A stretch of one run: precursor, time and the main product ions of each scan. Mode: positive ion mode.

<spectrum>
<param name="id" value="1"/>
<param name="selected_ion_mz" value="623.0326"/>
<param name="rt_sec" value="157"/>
<masses>125.991 269.936 287.948 289.942 290.927 291.939 329.957 331.955 333.950 351.959 353.953 393.971 413.977 415.972 455.987 457.985 475.994 477.990 540.007 541.009 558.018 623.032</masses>
<heights>117 117 94 177 84 111 108 279 90 171 92 403 240 201 276 114 292 408 707 84 297 1000</heights>
</spectrum>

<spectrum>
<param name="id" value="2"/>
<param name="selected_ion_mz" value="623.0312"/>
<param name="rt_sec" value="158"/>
<masses>125.992 269.937 289.942 290.928 291.939 311.946 331.954 333.949 351.960 352.943 353.956 373.966 393.971 413.976 415.972 455.988 475.994 477.991 540.007 541.009 558.017 623.031</masses>
<heights>150 165 180 131 107 88 340 108 196 100 117 91 429 290 208 294 385 434 822 128 314 1000</heights>
</spectrum>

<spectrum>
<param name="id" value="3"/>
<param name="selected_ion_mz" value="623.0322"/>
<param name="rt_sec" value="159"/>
<masses>125.992 269.936 289.944 291.940 311.949 331.954 333.949 351.960 353.957 373.964 391.974 393.972 413.978 415.973 455.988 457.984 475.994 477.989 540.007 541.008 558.017 623.031</masses>
<heights>181 189 220 172 132 401 178 247 162 139 127 629 343 298 384 150 444 653 1000 145 361 974</heights>
</spectrum>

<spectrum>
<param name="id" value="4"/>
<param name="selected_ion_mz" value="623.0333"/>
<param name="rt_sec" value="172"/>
<masses>125.991 269.936 287.947 289.943 291.940 311.947 331.954 333.951 349.965 351.960 353.954 393.971 413.978 415.974 455.987 457.984 475.994 477.991 540.008 541.009 558.018 623.033</masses>
<heights>127 166 100 168 98 91 302 83 103 197 121 450 260 147 318 103 349 468 791 90 304 1000</heights>
</spectrum>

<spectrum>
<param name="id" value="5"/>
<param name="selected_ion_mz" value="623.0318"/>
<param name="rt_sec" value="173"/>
<masses>125.992 269.938 289.944 290.928 291.941 331.954 333.951 351.960 352.946 353.956 373.964 393.970 413.976 415.972 455.989 457.984 475.994 477.989 540.008 541.010 558.017 623.032</masses>
<heights>84 133 140 89 125 259 103 160 91 94 89 376 262 181 247 81 307 411 706 84 235 1000</heights>
</spectrum>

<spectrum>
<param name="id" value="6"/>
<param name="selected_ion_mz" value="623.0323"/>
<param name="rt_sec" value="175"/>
<masses>125.992 269.936 287.947 289.943 290.926 291.939 311.948 329.959 331.955 351.959 353.956 393.970 413.977 415.972 455.987 457.986 475.993 477.990 540.007 541.009 558.018 623.032</masses>
<heights>83 97 94 162 105 98 81 92 251 180 81 459 261 248 256 81 336 419 736 83 309 1000</heights>
</spectrum>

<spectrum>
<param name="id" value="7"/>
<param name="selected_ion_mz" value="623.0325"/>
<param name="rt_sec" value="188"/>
<masses>125.992 269.938 289.944 290.928 329.960 331.955 333.951 351.962 353.957 373.966 393.972 395.968 413.978 415.974 455.989 457.985 475.996 477.992 540.009 541.011 558.020 623.035</masses>
<heights>85 102 129 82 71 234 75 164 90 84 423 74 275 233 355 106 394 547 1000 139 461 463</heights>
</spectrum>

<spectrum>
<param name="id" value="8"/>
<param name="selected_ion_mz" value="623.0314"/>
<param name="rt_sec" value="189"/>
<masses>125.992 269.936 289.943 290.927 311.948 329.957 331.954 333.948 351.959 353.956 373.966 393.971 395.966 413.976 415.973 455.988 475.993 477.990 540.007 541.012 558.017 623.031</masses>
<heights>82 103 146 94 82 70 259 97 173 63 78 412 73 236 182 268 311 356 702 86 261 1000</heights>
</spectrum>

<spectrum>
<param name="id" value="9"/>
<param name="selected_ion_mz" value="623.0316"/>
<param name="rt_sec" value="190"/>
<masses>125.992 269.937 289.943 290.927 291.937 311.947 329.958 331.954 333.949 351.960 353.956 393.971 413.977 415.974 455.988 457.984 475.993 477.989 540.007 541.011 558.017 623.031</masses>
<heights>147 161 269 151 163 134 128 395 129 259 125 637 383 283 399 157 440 624 1000 137 373 989</heights>
</spectrum>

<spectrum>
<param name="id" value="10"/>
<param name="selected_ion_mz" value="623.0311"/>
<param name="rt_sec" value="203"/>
<masses>125.992 269.936 287.948 289.943 290.928 291.939 329.958 331.952 333.949 351.960 353.955 393.971 413.977 415.972 455.987 457.983 475.994 477.989 540.007 541.008 558.017 623.032</masses>
<heights>110 140 97 179 110 103 93 267 115 200 125 473 301 233 268 104 316 447 823 102 269 1000</heights>
</spectrum>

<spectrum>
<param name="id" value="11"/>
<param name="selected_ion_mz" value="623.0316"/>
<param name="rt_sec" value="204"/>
<masses>125.991 269.938 274.931 287.948 289.944 290.928 291.939 331.955 333.950 351.959 353.954 393.971 413.977 415.973 455.988 457.985 475.994 477.989 540.006 541.008 558.015 623.031</masses>
<heights>147 86 87 93 168 130 81 263 91 175 103 365 223 184 251 83 310 456 759 107 314 1000</heights>
</spectrum>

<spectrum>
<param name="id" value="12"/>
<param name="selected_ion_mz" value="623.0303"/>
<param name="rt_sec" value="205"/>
<masses>125.992 269.937 274.933 289.944 290.928 291.939 311.947 331.954 351.961 353.957 373.965 393.971 413.978 415.974 455.988 457.984 475.996 477.990 540.008 541.012 558.018 623.032</masses>
<heights>148 172 122 267 156 134 130 344 221 148 124 538 297 304 394 120 429 629 1000 119 347 997</heights>
</spectrum>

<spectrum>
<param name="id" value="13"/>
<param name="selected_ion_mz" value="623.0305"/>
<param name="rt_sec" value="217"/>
<masses>125.991 269.937 289.943 290.927 291.940 331.953 333.950 351.961 353.955 373.965 393.971 395.966 413.978 415.973 455.987 457.982 475.995 477.991 540.006 541.008 558.017 623.031</masses>
<heights>95 77 165 113 97 251 82 153 85 74 326 84 240 209 305 93 278 382 693 96 273 1000</heights>
</spectrum>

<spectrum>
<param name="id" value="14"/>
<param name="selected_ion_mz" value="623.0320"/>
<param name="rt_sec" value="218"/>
<masses>125.991 269.937 287.947 289.943 290.927 329.959 331.954 333.950 351.960 353.956 393.971 395.967 413.976 415.972 455.987 457.984 475.994 477.991 540.006 541.012 558.016 623.032</masses>
<heights>142 97 90 181 92 86 248 87 145 103 418 86 272 176 267 86 366 417 749 131 286 1000</heights>
</spectrum>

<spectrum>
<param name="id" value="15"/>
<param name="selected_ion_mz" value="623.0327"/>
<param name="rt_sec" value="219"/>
<masses>125.991 269.937 274.932 289.943 290.926 291.938 331.954 333.952 351.960 353.958 373.963 393.970 413.977 415.972 455.987 457.983 475.994 477.990 540.006 541.008 558.018 623.030</masses>
<heights>130 97 89 150 106 90 331 94 174 90 90 448 312 234 308 100 363 510 826 129 296 1000</heights>
</spectrum>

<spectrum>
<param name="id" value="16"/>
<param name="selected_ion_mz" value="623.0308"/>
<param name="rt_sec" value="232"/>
<masses>125.992 269.936 287.949 289.944 290.926 311.947 329.958 331.954 333.950 351.960 353.956 393.971 395.967 413.977 415.971 455.988 457.982 475.995 477.988 540.006 558.017 623.031</masses>
<heights>112 121 87 169 108 96 91 279 93 192 128 427 96 312 222 287 87 361 421 806 328 1000</heights>
</spectrum>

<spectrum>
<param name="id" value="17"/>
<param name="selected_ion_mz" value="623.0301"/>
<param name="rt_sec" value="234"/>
<masses>125.992 269.938 287.947 289.942 290.927 291.936 329.957 331.954 333.949 351.961 352.945 393.971 413.976 415.973 455.988 457.982 475.994 477.990 540.007 541.009 558.018 623.032</masses>
<heights>110 116 83 148 94 115 89 300 100 160 83 340 236 190 269 83 310 427 758 106 273 1000</heights>
</spectrum>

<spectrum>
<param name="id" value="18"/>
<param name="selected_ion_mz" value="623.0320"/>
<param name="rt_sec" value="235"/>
<masses>125.991 269.937 287.947 289.945 290.927 311.947 329.959 331.954 333.950 351.962 393.970 395.967 413.978 415.974 455.988 457.984 475.994 477.989 540.006 541.006 558.017 623.032</masses>
<heights>116 166 91 180 98 102 91 285 102 176 444 108 289 229 264 111 331 485 808 90 368 1000</heights>
</spectrum>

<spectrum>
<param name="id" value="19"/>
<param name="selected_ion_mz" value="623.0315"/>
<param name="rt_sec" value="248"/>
<masses>125.992 269.936 289.943 290.927 291.939 329.960 331.953 333.951 351.961 353.956 373.965 393.971 413.979 415.973 455.987 457.982 475.995 477.989 540.007 541.011 558.017 623.032</masses>
<heights>121 101 187 105 76 75 259 75 201 81 79 392 248 211 273 110 294 448 726 108 262 1000</heights>
</spectrum>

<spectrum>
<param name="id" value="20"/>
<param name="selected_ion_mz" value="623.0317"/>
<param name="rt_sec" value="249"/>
<masses>125.992 269.937 287.948 289.944 290.927 291.939 331.953 333.949 351.962 353.956 393.971 395.968 413.977 415.972 455.987 457.984 475.994 477.989 540.006 541.012 558.017 623.033</masses>
<heights>86 85 96 154 82 134 249 107 152 81 410 80 250 183 263 94 332 397 769 88 235 1000</heights>
</spectrum>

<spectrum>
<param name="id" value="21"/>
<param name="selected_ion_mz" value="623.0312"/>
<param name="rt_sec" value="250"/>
<masses>125.991 269.936 287.947 289.943 290.929 291.938 311.947 329.958 331.953 351.959 353.954 393.970 413.976 415.974 455.986 457.984 475.993 477.989 540.006 541.009 558.016 623.031</masses>
<heights>90 89 72 159 70 100 75 83 232 153 111 375 253 187 229 79 322 342 667 79 270 1000</heights>
</spectrum>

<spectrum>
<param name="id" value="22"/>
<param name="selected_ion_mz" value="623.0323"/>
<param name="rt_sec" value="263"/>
<masses>125.992 269.937 287.948 289.942 290.928 291.939 311.949 329.959 331.953 333.952 351.961 353.955 393.971 413.977 415.972 455.989 475.994 477.990 540.007 541.011 558.016 623.031</masses>
<heights>109 141 91 132 104 114 101 87 273 98 214 93 428 283 197 293 395 445 859 110 376 1000</heights>
</spectrum>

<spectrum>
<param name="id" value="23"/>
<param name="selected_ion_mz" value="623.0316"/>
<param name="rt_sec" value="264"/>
<masses>125.991 269.934 274.932 287.948 289.943 290.929 291.939 331.954 351.960 353.954 373.962 393.969 413.977 415.972 455.988 457.987 475.994 477.990 540.007 541.010 558.017 623.031</masses>
<heights>87 129 81 88 156 104 103 286 162 82 80 437 252 246 301 89 323 422 833 87 348 1000</heights>
</spectrum>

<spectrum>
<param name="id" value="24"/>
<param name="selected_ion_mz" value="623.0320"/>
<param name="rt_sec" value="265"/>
<masses>125.992 269.937 287.948 289.945 290.928 291.939 329.958 331.954 333.948 349.963 351.960 393.970 413.977 415.974 455.988 457.983 475.994 477.991 540.007 541.008 558.017 623.033</masses>
<heights>137 135 104 187 110 128 109 260 123 105 178 484 340 200 288 115 382 493 907 118 363 1000</heights>
</spectrum>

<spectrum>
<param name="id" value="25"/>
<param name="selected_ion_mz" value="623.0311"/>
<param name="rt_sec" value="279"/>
<masses>125.991 269.937 287.948 289.942 290.927 291.937 331.955 351.958 352.945 353.958 391.977 393.971 413.978 415.972 455.988 457.984 475.994 477.991 540.007 541.009 558.018 623.032</masses>
<heights>134 125 99 146 97 113 269 147 92 77 83 354 256 209 288 83 264 396 708 118 271 1000</heights>
</spectrum>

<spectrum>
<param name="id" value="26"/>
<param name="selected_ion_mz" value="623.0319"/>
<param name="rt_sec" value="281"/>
<masses>125.992 269.937 287.946 289.944 290.927 291.939 329.956 331.954 351.960 352.945 373.964 393.971 413.977 415.973 455.987 457.983 475.993 477.989 540.007 541.010 558.015 623.031</masses>
<heights>116 127 89 148 117 90 81 254 200 80 107 377 224 191 213 93 308 414 701 91 314 1000</heights>
</spectrum>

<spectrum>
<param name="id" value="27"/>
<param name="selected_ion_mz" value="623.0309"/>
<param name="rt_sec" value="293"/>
<masses>125.991 269.939 274.932 289.945 290.927 291.938 331.954 351.960 373.965 393.971 413.976 415.972 455.987 475.993 477.991 540.006 541.012 558.017 623.030</masses>
<heights>118 75 80 151 66 92 253 131 77 347 190 175 243 230 423 671 92 235 1000</heights>
</spectrum>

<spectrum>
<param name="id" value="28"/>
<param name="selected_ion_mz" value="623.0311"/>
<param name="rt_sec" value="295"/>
<masses>269.937 289.942 290.928 291.938 311.949 329.958 331.954 349.964 351.960 353.955 393.971 395.968 413.978 415.973 455.989 457.987 475.995 477.990 540.008 541.009 558.016 623.033</masses>
<heights>140 178 116 120 98 120 320 101 216 129 394 111 279 262 318 101 361 491 776 121 325 1000</heights>
</spectrum>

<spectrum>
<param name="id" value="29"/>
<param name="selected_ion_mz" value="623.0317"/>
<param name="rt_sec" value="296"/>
<masses>125.991 269.937 289.942 290.928 291.939 331.954 349.963 351.958 353.955 373.963 393.970 395.966 413.977 415.971 455.989 457.983 475.994 477.990 540.006 541.010 558.016 623.030</masses>
<heights>102 113 191 118 101 254 76 153 94 84 414 86 240 225 239 81 253 390 784 96 255 1000</heights>
</spectrum>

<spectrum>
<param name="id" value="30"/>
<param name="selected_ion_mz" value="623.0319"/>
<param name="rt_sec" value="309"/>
<masses>125.991 269.936 274.934 289.944 290.927 291.937 311.947 331.953 351.959 353.955 373.963 393.971 413.976 415.973 455.986 457.985 475.993 477.988 540.007 541.009 558.018 623.031</masses>
<heights>136 152 97 169 134 103 99 256 186 113 96 488 279 196 284 114 245 462 753 93 286 1000</heights>
</spectrum>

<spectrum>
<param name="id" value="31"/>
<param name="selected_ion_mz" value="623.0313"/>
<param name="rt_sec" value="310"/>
<masses>125.992 186.963 245.937 269.937 287.948 289.942 290.927 291.941 331.952 351.958 352.946 353.956 393.971 413.977 415.972 455.988 457.984 475.993 477.991 540.006 558.017 623.031</masses>
<heights>99 95 71 118 84 176 78 98 240 245 75 128 458 275 198 212 104 273 417 775 357 1000</heights>
</spectrum>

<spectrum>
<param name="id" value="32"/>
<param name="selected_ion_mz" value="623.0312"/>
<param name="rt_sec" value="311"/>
<masses>125.991 267.941 269.936 289.943 290.928 291.938 309.954 311.947 331.956 333.949 351.960 393.970 413.977 415.972 455.988 457.984 475.994 477.988 540.007 541.012 558.017 623.031</masses>
<heights>108 75 108 182 103 90 85 79 252 100 216 375 238 170 231 114 308 352 675 99 267 1000</heights>
</spectrum>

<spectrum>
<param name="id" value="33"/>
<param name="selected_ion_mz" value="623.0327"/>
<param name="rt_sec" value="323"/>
<masses>125.991 248.981 269.937 274.930 289.941 290.927 291.939 311.949 329.957 331.953 351.962 353.956 393.970 413.976 415.973 455.988 475.993 477.991 540.007 541.007 558.017 623.032</masses>
<heights>146 103 147 101 228 98 110 110 96 257 181 154 426 291 179 342 378 460 930 106 370 1000</heights>
</spectrum>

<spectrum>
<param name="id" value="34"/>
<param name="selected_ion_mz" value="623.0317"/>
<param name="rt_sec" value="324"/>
<masses>125.992 269.936 287.947 289.943 290.927 291.938 311.947 331.953 333.948 351.962 353.953 393.970 413.978 415.971 455.988 457.983 475.994 477.989 540.007 541.011 558.016 623.030</masses>
<heights>78 142 92 187 91 74 77 242 93 167 80 436 234 180 273 89 252 413 729 82 342 1000</heights>
</spectrum>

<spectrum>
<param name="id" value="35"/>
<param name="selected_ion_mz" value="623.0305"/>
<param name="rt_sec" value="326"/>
<masses>125.992 269.936 274.932 287.949 289.943 290.925 291.939 331.954 351.961 353.957 393.971 395.969 413.977 415.973 455.988 457.983 475.994 477.988 540.007 541.015 558.018 623.032</masses>
<heights>109 122 107 100 207 95 94 269 170 88 450 97 239 229 208 85 334 477 798 113 268 1000</heights>
</spectrum>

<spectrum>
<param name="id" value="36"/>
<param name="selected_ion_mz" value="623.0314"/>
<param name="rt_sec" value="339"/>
<masses>125.991 269.936 274.931 287.948 289.943 290.927 291.939 311.947 329.958 331.953 351.960 353.955 393.970 413.977 415.972 455.988 475.993 477.991 540.005 541.011 558.017 623.031</masses>
<heights>96 151 78 98 162 106 105 93 89 283 201 93 461 332 196 345 360 376 760 98 308 1000</heights>
</spectrum>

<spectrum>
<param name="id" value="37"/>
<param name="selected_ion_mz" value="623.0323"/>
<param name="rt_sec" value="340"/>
<masses>125.991 269.936 289.943 291.939 311.948 329.958 331.953 333.948 351.959 353.955 373.966 393.970 413.977 415.974 455.988 457.982 475.995 477.990 540.007 541.011 558.017 623.029</masses>
<heights>122 135 208 93 80 89 253 94 143 75 83 391 245 210 248 87 243 386 682 88 235 1000</heights>
</spectrum>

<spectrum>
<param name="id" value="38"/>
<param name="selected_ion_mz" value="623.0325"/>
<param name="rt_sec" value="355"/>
<masses>125.990 269.937 287.948 289.943 290.928 291.938 311.949 331.953 351.960 353.957 373.964 393.971 395.965 413.977 415.971 455.988 475.993 477.990 540.006 541.009 558.016 623.032</masses>
<heights>118 101 95 151 125 99 91 214 162 106 88 425 83 173 167 279 315 390 767 102 322 1000</heights>
</spectrum>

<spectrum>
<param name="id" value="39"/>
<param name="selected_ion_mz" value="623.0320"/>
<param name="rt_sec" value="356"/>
<masses>125.991 267.940 269.936 289.942 290.926 309.952 329.957 331.954 333.948 351.960 353.956 393.970 413.978 415.972 455.989 457.981 475.994 477.989 540.005 541.008 558.017 623.030</masses>
<heights>110 89 116 143 86 96 112 259 87 234 111 502 185 192 268 102 313 457 858 123 269 1000</heights>
</spectrum>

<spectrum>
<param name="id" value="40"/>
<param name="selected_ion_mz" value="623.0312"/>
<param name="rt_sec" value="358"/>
<masses>269.936 287.948 289.943 290.927 329.960 331.953 351.959 353.958 373.965 391.975 393.970 395.969 413.977 415.973 455.988 457.985 475.995 477.990 540.008 541.009 558.018 623.031</masses>
<heights>139 91 118 108 121 250 191 134 90 91 331 104 231 201 275 89 343 377 682 90 335 1000</heights>
</spectrum>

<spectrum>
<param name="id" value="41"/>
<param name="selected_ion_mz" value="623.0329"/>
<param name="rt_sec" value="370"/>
<masses>269.935 289.941 290.928 291.939 329.958 331.953 351.960 353.955 393.971 413.978 415.971 455.988 457.983 475.994 477.989 540.006 541.012 558.016 623.031</masses>
<heights>107 142 95 99 93 225 173 97 355 211 154 212 112 321 428 752 92 254 1000</heights>
</spectrum>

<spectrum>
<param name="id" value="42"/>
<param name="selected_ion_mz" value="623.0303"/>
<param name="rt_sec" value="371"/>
<masses>125.991 269.938 274.929 287.947 289.943 290.927 291.937 309.951 329.958 331.953 351.959 373.964 393.970 413.977 415.973 455.986 475.994 477.990 540.006 541.008 558.019 623.031</masses>
<heights>139 138 103 122 189 131 107 88 100 195 177 93 444 327 242 316 402 459 886 94 293 1000</heights>
</spectrum>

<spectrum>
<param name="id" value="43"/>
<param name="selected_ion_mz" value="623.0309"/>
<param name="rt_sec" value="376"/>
<masses>125.992 269.937 289.942 290.926 291.937 311.945 331.953 351.958 353.956 393.971 395.966 413.978 415.973 455.989 475.993 477.988 540.006 558.015 623.031</masses>
<heights>64 156 165 91 75 85 208 150 122 364 84 233 169 223 266 335 692 258 1000</heights>
</spectrum>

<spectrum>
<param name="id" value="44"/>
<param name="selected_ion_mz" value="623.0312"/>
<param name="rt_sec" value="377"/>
<masses>125.991 269.937 289.943 311.948 331.953 351.961 373.963 393.970 413.977 415.972 455.989 475.994 477.990 540.005 558.018 623.031</masses>
<heights>109 120 194 89 297 193 110 431 286 208 276 295 456 846 290 1000</heights>
</spectrum>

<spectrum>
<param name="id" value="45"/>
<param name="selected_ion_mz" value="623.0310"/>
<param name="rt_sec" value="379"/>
<masses>125.991 269.935 289.942 290.929 291.938 309.949 329.960 331.954 351.959 393.970 413.977 415.971 455.987 457.984 475.993 477.991 540.006 541.008 558.017 623.031</masses>
<heights>124 124 181 95 101 98 78 217 180 410 227 196 314 132 290 425 745 92 280 1000</heights>
</spectrum>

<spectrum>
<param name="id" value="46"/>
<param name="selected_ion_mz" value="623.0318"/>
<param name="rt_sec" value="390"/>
<masses>125.991 269.936 274.931 289.944 290.927 291.939 329.959 331.954 333.949 351.958 353.957 393.970 395.969 413.977 415.971 455.988 475.993 477.990 540.008 541.008 558.017 623.032</masses>
<heights>164 179 151 247 155 135 121 361 124 225 145 606 131 289 284 445 411 488 885 127 386 1000</heights>
</spectrum>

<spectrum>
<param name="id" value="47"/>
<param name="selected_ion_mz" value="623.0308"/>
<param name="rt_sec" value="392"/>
<masses>125.991 245.936 267.940 269.937 289.943 290.928 291.940 311.947 331.953 351.961 353.954 373.965 393.971 413.977 415.972 455.988 475.996 477.991 540.007 541.011 558.018 623.032</masses>
<heights>144 113 118 186 256 163 137 140 311 280 113 122 612 318 327 427 400 528 964 143 380 1000</heights>
</spectrum>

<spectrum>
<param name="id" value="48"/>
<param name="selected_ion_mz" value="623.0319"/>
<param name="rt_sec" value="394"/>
<masses>125.991 269.937 287.947 289.943 290.927 291.939 329.958 331.952 351.959 353.957 393.971 413.977 415.974 455.988 475.993 477.990 540.007 558.017 623.032</masses>
<heights>116 124 72 117 98 85 107 248 180 85 347 268 194 248 288 382 784 308 1000</heights>
</spectrum>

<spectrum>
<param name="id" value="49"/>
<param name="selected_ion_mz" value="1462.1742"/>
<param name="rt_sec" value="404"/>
<masses>1455.506 1455.835 1456.167 1456.499 1456.836 1457.175 1462.173</masses>
<heights>62 92 121 108 60 49 1000</heights>
</spectrum>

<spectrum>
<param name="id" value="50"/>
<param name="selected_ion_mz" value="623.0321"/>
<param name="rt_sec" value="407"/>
<masses>125.991 269.936 289.946 291.940 311.948 331.954 351.960 353.954 393.973 413.978 415.972 455.987 475.994 477.989 540.006 541.010 558.017 623.032</masses>
<heights>99 124 186 130 97 352 198 133 478 255 217 304 300 376 872 131 286 1000</heights>
</spectrum>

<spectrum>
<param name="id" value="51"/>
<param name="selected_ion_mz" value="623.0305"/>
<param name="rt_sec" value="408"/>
<masses>125.992 269.935 287.948 289.944 331.955 351.959 353.953 393.971 413.977 415.973 455.987 457.986 475.995 477.991 540.006 558.017 623.030</masses>
<heights>175 131 132 244 312 185 130 556 234 190 336 116 381 435 829 228 1000</heights>
</spectrum>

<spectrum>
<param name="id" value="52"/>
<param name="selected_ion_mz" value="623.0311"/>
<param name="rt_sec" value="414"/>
<masses>125.992 269.936 274.932 289.943 290.926 291.939 331.953 333.948 351.961 353.953 373.965 393.971 413.977 415.971 455.985 457.984 475.992 477.989 540.007 541.010 558.016 623.030</masses>
<heights>168 170 102 223 105 154 320 110 183 137 113 545 349 261 366 141 448 568 821 129 320 1000</heights>
</spectrum>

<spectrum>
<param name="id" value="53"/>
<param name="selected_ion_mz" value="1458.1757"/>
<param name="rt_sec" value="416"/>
<masses>1450.172 1450.503 1450.839 1451.165 1451.512 1455.839 1456.174 1456.508 1458.176</masses>
<heights>68 87 98 84 61 346 690 1000 267</heights>
</spectrum>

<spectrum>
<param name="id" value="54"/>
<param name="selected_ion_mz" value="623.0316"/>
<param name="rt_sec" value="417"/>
<masses>125.992 287.947 289.942 290.928 311.948 331.954 351.960 353.955 393.970 413.977 415.972 455.989 475.993 477.990 540.007 541.008 558.017 623.032</masses>
<heights>128 108 186 145 147 318 186 119 557 293 197 334 357 506 995 154 415 1000</heights>
</spectrum>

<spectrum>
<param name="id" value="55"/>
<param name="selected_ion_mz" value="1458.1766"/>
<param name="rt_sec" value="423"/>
<masses>1450.167 1450.502 1450.841 1451.172 1451.505 1451.836 1455.842 1456.173 1456.509 1458.177</masses>
<heights>55 71 67 61 57 43 335 709 1000 272</heights>
</spectrum>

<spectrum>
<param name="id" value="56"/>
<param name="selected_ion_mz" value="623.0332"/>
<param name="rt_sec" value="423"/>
<masses>269.937 289.943 291.939 329.958 331.953 351.960 353.955 393.969 413.974 415.972 455.987 475.995 477.991 540.006 541.010 558.016 623.031</masses>
<heights>220 180 127 110 209 151 119 475 280 233 298 299 439 804 121 352 1000</heights>
</spectrum>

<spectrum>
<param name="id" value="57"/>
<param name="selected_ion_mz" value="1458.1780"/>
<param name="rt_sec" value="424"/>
<masses>1449.835 1450.172 1450.510 1450.842 1451.174 1451.509 1451.842 1455.500 1455.843 1456.176 1456.510 1458.177</masses>
<heights>41 63 89 90 80 67 53 46 360 720 1000 283</heights>
</spectrum>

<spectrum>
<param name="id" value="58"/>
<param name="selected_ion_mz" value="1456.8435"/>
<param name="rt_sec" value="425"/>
<masses>1446.843 1450.167 1450.502 1450.837 1451.173 1451.505 1451.838 1452.172 1452.511 1452.845 1453.176 1456.841</masses>
<heights>32 55 86 100 82 80 58 61 100 96 61 1000</heights>
</spectrum>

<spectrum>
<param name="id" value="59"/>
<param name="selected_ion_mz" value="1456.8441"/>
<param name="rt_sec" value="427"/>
<masses>1447.179 1450.174 1450.505 1450.837 1451.177 1451.504 1451.845 1452.172 1452.510 1452.844 1453.179 1453.516 1453.838 1456.843</masses>
<heights>52 60 101 123 86 96 66 79 140 126 121 48 45 1000</heights>
</spectrum>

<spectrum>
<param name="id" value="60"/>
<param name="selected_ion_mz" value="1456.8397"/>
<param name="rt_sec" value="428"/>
<masses>1446.843 1447.174 1450.171 1450.506 1450.847 1451.175 1451.508 1451.849 1452.178 1452.509 1452.845 1453.178 1453.514 1453.842 1456.843</masses>
<heights>63 61 94 136 143 166 130 96 113 244 292 168 127 69 1000</heights>
</spectrum>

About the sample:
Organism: Orbicella faveolata
Acquired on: impact II
Preparation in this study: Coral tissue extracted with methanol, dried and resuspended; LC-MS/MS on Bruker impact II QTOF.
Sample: health: SCTLD present; setting: Sand; treatment: amoxicillin; time: Winter; material: coral tissue extract
Study: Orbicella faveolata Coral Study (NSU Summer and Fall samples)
